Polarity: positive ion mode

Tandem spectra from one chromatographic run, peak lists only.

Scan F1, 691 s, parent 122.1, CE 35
104.0 = 81, 102.0 = 100
94.1 = 3, 81.5 = 11

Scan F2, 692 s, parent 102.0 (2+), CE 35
90.4 = 9, 81.6 = 100
60.0 = 26, 58.9 = 9

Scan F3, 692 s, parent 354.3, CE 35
337.2 = 28, 336.5 = 9
335.4 = 4, 267.0 = 6
175.1 = 100, 103.0 = 78

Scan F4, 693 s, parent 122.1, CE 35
104.0 = 89, 102.1 = 100
81.5 = 13

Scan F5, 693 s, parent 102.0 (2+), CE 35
90.5 = 7, 81.4 = 100
60.0 = 20, 59.0 = 7

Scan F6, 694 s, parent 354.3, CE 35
337.2 = 25, 336.4 = 10
267.0 = 4, 175.1 = 100
103.1 = 75

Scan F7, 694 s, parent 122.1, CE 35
104.1 = 83, 102.0 = 100
101.3 = 3, 94.1 = 4
81.5 = 12

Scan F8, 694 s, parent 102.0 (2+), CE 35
90.5 = 10, 81.6 = 100
60.0 = 25, 59.0 = 9

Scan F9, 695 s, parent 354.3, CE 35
337.3 = 23, 336.5 = 11
335.5 = 4, 267.0 = 6
175.2 = 100, 103.1 = 76

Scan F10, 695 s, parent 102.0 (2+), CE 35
90.4 = 7, 81.5 = 100
60.0 = 23, 58.9 = 7

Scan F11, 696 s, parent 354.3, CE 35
337.3 = 26, 336.5 = 12
335.2 = 3, 279.2 = 3
267.0 = 5, 175.1 = 100
103.1 = 79

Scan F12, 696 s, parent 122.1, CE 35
104.0 = 100, 102.0 = 47
94.0 = 4, 81.5 = 5

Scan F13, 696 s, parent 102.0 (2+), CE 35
90.5 = 7, 81.6 = 100
60.0 = 27, 59.0 = 10

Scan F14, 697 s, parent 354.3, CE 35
337.2 = 27, 336.5 = 12
335.3 = 4, 267.1 = 8
175.2 = 100, 174.5 = 6
103.1 = 85

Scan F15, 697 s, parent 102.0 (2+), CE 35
90.5 = 7, 81.4 = 100
60.0 = 23, 59.0 = 7

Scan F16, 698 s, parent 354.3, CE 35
337.2 = 26, 336.5 = 14
335.3 = 4, 267.0 = 7
175.1 = 100, 103.1 = 76

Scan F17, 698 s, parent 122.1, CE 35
104.1 = 78, 102.0 = 100
101.2 = 3, 81.5 = 10

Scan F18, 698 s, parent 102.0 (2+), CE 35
90.5 = 7, 81.6 = 100
61.0 = 3, 60.0 = 23
59.0 = 9

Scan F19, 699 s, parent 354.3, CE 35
337.2 = 25, 336.4 = 11
335.3 = 5, 266.9 = 7
175.0 = 100, 103.1 = 80

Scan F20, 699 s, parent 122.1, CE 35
104.0 = 100, 102.1 = 83
94.1 = 5, 81.5 = 9

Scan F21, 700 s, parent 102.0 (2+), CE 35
90.5 = 7, 81.5 = 100
60.0 = 23, 58.9 = 7

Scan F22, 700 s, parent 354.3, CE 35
337.2 = 26, 336.5 = 11
335.4 = 4, 267.0 = 6
175.0 = 100, 103.0 = 81

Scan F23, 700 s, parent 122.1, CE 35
104.0 = 100, 102.0 = 71
94.0 = 4, 81.5 = 8

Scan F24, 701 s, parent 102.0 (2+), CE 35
90.5 = 7, 81.5 = 100
60.0 = 21, 59.0 = 7

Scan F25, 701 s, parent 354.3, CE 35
337.3 = 26, 336.5 = 13
335.3 = 4, 267.0 = 8
175.1 = 100, 103.1 = 78

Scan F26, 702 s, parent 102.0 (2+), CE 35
90.5 = 7, 81.5 = 100
59.9 = 25, 58.9 = 8

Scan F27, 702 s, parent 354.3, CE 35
337.1 = 27, 336.4 = 14
335.2 = 4, 279.3 = 4
267.0 = 8, 175.0 = 100
103.1 = 78

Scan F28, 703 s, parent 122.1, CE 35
104.0 = 100, 102.0 = 45
94.0 = 4, 81.4 = 5

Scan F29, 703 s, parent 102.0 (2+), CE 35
90.5 = 7, 81.4 = 100
60.0 = 22, 58.9 = 7

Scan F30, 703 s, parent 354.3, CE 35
337.2 = 27, 336.4 = 14
335.2 = 4, 267.0 = 8
175.0 = 100, 103.1 = 77
